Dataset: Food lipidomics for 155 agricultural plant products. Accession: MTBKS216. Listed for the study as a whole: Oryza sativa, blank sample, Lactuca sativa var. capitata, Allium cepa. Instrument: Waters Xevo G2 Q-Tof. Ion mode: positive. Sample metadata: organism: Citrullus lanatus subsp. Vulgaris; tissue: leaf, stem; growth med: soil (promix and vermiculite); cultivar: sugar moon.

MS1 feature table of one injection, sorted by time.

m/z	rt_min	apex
599.402	1.53	6.2e2
197.001	1.53	3.7e2
170.127	1.54	7.4e2
537.293	1.54	7.2e2
169.119	1.54	4.1e2
583.392	1.54	3.4e2
532.351	1.55	8.4e2
537.306	1.55	5.6e2
128.107	1.55	5.5e2
497.299	1.55	5.3e2
601.441	1.55	3.4e2
241.210	1.55	3.3e2
532.346	1.55	9.5e2
155.116	1.55	4.3e2
169.136	1.55	6.5e2
546.374	1.55	3.5e2
353.271	1.56	1.2e3
147.932	1.56	9.9e2
1062.583	1.56	6.0e2
1062.829	1.57	7.7e2
111.092	1.58	3.4e2
1062.331	1.58	8.7e2
170.131	1.58	7.6e2
149.022	1.58	4.1e2
1062.068	1.59	3.1e2
599.388	1.60	3.2e2
617.422	1.60	3.2e2
353.264	1.60	1.2e3
171.149	1.60	7.5e2
585.419	1.61	3.2e2
213.187	1.61	4.1e2
1052.338	1.61	3.4e2
1052.583	1.62	7.7e2
409.262	1.62	4.9e2
155.975	1.62	3.4e2
251.193	1.62	5.0e2
310.240	1.62	4.4e2
618.419	1.62	1.5e3
600.409	1.62	6.9e2
199.168	1.62	5.9e2
